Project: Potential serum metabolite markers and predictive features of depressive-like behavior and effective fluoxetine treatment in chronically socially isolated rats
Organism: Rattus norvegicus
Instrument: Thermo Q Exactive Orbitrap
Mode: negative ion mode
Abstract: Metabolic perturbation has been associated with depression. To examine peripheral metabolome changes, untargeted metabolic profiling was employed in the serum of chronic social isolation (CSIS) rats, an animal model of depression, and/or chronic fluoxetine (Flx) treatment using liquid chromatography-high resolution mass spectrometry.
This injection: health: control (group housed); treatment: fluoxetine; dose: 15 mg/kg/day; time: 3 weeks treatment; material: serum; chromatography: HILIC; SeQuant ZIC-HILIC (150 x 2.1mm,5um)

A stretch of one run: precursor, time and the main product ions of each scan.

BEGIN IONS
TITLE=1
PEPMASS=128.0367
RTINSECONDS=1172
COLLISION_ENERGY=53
128.0368 999
99.0480 638
54.6307 429
END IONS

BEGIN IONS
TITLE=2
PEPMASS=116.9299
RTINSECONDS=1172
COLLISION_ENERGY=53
99.9269 999
116.9303 622
71.0504 486
73.0297 451
72.0358 333
89.0249 333
END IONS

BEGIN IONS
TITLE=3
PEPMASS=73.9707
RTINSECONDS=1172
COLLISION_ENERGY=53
69.2193 999
68.3257 895
59.7818 882
63.8716 852
END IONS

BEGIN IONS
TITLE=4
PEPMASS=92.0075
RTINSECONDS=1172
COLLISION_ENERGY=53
53.9801 999
84.4361 988
54.5750 906
END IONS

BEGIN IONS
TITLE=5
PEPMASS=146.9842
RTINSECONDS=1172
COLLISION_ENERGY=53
61.9882 999
89.0250 52
80.2876 30
67.8988 30
53.1065 29
59.1418 28
END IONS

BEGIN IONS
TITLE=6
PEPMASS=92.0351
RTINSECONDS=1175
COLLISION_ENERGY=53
92.0351 999
79.5064 65
88.0803 61
59.0442 52
END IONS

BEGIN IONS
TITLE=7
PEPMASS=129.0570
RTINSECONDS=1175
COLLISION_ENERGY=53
84.9436 999
129.0569 531
86.7413 320
90.3024 309
117.5595 298
117.3928 292
80.9825 270
105.2425 269
53.2726 267
52.4420 221
END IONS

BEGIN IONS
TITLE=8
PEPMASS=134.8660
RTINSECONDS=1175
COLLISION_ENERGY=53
134.8668 999
83.9965 71
96.9274 68
119.1504 66
END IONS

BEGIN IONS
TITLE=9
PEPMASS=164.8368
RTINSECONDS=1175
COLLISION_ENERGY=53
164.8375 999
132.9946 685
57.9655 598
86.9571 568
END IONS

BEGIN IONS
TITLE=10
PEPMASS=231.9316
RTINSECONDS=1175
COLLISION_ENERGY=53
170.7258 999
97.2319 938
87.7328 871
93.3326 859
57.6894 829
53.1242 679
END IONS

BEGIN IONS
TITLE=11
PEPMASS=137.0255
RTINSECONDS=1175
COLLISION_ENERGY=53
93.0352 999
99.7244 214
80.6073 204
72.7738 201
82.2469 194
64.3386 193
67.1994 183
55.5778 181
END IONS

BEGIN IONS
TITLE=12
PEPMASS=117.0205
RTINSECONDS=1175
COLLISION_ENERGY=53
99.9268 999
73.0296 479
103.1178 454
56.9207 394
83.0480 382
58.0239 366
END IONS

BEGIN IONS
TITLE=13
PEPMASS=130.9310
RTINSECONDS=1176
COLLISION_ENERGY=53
85.0665 999
124.2924 519
68.7234 446
63.5648 390
END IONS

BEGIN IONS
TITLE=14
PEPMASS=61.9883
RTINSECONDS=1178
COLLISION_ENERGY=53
61.9882 999
END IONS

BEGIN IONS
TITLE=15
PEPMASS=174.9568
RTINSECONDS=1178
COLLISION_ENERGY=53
118.9675 999
146.9622 929
90.9720 573
72.9528 219
138.0413 216
91.9767 213
END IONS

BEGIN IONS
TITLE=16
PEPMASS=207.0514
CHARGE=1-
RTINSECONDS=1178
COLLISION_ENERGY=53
158.2912 999
127.6270 921
187.7066 894
93.3087 830
108.1908 816
100.6473 807
142.1955 782
59.0130 715
END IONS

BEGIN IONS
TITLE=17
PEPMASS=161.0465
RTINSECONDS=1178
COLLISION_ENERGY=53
73.0297 999
78.0662 933
66.0336 745
END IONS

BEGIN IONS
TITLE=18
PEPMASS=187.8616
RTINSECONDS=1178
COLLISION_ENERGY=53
61.9882 999
66.3707 925
90.2274 914
91.9762 763
92.8597 737
104.2361 715
END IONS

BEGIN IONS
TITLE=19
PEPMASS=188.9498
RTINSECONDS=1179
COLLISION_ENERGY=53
151.6674 999
107.3505 991
100.4588 863
53.5807 833
50.0776 799
END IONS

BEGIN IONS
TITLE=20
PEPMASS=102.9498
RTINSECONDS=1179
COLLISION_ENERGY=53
59.0136 999
57.0343 789
73.0298 687
82.9145 329
END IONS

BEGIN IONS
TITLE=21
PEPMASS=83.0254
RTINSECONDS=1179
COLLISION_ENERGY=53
83.0257 999
77.9929 547
68.8586 517
END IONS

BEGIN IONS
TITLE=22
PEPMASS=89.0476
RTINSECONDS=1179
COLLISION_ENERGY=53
71.0139 999
87.0094 813
END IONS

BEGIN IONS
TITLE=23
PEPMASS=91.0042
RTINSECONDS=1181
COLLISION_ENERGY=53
83.1194 999
63.4602 800
52.4303 753
56.4774 711
59.0439 697
END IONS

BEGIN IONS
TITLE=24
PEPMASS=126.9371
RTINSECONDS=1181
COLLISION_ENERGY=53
82.9466 999
100.7901 206
82.3778 203
124.1209 184
71.1225 168
89.7758 167
94.8201 167
70.1655 164
69.2996 160
65.2585 158
71.5612 153
END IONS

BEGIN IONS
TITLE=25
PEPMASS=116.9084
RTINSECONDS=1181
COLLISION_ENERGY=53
99.9263 999
73.0297 563
END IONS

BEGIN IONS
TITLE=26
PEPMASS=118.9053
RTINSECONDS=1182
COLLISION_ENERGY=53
83.7470 999
67.1524 961
101.6319 961
65.5380 954
59.5440 796
END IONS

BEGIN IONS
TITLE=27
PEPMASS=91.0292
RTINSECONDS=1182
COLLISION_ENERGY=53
91.0296 999
84.9068 268
80.3352 223
55.0614 197
59.7819 190
END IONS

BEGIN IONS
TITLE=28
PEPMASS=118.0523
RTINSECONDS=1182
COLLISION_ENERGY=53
107.1209 999
81.1711 974
58.9468 910
57.7735 909
50.0859 827
51.5955 771
END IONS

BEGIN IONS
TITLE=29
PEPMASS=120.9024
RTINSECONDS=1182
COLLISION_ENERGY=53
99.5067 999
76.0091 905
97.1168 886
78.5483 862
END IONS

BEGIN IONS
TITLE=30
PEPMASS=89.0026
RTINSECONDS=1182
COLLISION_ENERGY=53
71.0139 999
87.0093 660
END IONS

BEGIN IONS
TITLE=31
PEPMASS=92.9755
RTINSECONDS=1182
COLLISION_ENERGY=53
73.9037 999
74.1711 931
63.2793 916
54.7513 845
END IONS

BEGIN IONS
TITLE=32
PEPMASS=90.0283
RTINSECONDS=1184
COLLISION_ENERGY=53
90.0284 999
58.7153 45
59.4963 43
66.1104 42
END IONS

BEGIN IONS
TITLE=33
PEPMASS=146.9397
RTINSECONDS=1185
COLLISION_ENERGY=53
61.9882 999
89.0250 76
102.9496 68
117.1195 34
60.9148 30
END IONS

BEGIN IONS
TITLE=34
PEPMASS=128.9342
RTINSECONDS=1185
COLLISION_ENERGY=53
84.9435 999
111.8434 441
119.7804 438
97.9129 430
66.3763 408
77.8052 371
END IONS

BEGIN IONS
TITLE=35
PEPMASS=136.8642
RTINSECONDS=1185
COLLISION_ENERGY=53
93.0354 999
136.8640 602
122.1003 165
63.8909 122
END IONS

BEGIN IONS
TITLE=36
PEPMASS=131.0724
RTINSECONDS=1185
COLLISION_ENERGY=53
85.0667 999
115.0490 557
92.0649 551
58.9038 414
52.9334 398
END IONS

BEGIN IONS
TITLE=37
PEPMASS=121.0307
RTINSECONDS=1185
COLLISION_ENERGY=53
121.0309 999
65.0332 168
END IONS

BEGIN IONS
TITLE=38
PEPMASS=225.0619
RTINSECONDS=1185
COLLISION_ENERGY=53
110.5868 999
51.4334 859
50.5035 788
57.0486 771
70.1947 759
50.1411 660
END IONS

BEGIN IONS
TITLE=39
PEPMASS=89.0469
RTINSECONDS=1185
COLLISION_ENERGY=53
71.0140 999
87.0094 731
END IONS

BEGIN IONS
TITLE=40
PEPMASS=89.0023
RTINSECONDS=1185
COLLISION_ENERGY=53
71.0139 999
87.0094 776
END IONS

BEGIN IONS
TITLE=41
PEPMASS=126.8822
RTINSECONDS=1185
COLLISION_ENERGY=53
82.9465 999
57.7978 299
50.4868 242
111.1386 241
59.9838 230
96.4463 218
68.5091 200
71.1549 191
55.4428 181
END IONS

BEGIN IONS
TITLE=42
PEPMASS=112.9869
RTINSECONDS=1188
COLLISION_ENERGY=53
68.9957 999
101.1256 119
110.1213 113
58.0094 90
END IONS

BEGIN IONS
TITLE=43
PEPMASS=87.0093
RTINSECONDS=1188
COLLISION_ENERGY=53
87.0096 999
68.8141 436
69.4301 339
59.8331 337
83.5034 337
70.8336 334
END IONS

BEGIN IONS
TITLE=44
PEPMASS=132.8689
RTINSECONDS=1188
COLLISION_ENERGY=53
132.8690 999
91.9768 79
59.9342 71
52.0309 66
END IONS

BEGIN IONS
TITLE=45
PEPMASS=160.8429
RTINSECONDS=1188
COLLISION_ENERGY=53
160.8438 999
91.9762 301
73.0296 254
104.1069 209
58.9781 158
END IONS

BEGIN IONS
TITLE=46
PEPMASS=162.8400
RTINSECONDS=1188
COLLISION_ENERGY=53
162.8405 999
139.8220 338
56.5632 332
120.1036 290
132.4592 288
59.7210 278
78.3470 277
61.8156 265
END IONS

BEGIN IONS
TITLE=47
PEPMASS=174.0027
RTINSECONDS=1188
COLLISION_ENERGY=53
61.9883 999
148.4433 60
150.5968 57
89.0255 55
142.3753 52
62.8597 51
104.6792 51
98.3959 48
66.7004 44
65.6902 39
54.1642 38
END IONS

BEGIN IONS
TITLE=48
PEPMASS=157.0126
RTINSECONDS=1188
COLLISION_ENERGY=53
89.0251 999
106.5942 168
122.3839 167
58.5764 124
END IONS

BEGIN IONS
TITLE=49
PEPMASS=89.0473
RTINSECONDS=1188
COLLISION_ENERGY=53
71.0140 999
87.0094 612
END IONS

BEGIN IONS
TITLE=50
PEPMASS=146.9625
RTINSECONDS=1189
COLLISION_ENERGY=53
61.9883 999
89.0252 119
118.9677 79
52.9246 36
END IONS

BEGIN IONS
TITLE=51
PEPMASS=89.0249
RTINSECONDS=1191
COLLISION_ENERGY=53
89.0250 999
71.0138 30
87.0096 18
END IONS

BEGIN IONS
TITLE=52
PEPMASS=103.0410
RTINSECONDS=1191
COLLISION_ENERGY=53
103.0413 999
59.0138 711
57.0344 617
73.0297 617
END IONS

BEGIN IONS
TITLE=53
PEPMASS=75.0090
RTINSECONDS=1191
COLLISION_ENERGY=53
75.0091 999
58.8551 101
61.2107 95
68.2942 93
65.8851 90
53.5784 83
END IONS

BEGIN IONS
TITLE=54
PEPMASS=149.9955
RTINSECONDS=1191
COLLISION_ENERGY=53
108.0438 999
104.8820 921
57.9952 784
84.4037 778
END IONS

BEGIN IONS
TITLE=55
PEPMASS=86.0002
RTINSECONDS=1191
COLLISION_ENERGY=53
86.0002 999
75.9198 653
63.8769 579
59.8179 543
END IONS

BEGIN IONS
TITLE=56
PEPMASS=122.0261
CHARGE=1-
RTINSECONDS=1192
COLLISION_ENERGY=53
94.0308 999
61.9881 918
122.0262 696
64.8975 387
61.9172 382
106.0343 379
END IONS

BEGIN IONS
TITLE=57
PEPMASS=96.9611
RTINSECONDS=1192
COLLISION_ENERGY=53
78.9595 999
96.9611 877
79.9576 493
61.0176 137
END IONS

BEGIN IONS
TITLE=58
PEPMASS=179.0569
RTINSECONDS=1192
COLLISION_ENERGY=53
122.9601 999
57.9752 729
END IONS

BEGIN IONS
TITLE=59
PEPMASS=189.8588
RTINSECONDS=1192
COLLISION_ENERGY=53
91.9758 999
74.3135 797
55.8051 674
75.4303 652
57.0693 646
133.1868 645
57.3621 630
66.6521 617
63.9500 588
52.8842 532
END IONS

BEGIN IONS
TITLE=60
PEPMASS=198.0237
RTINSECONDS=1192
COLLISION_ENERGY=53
91.9740 999
198.0232 825
63.9624 809
161.1494 692
61.9884 620
71.0201 589
END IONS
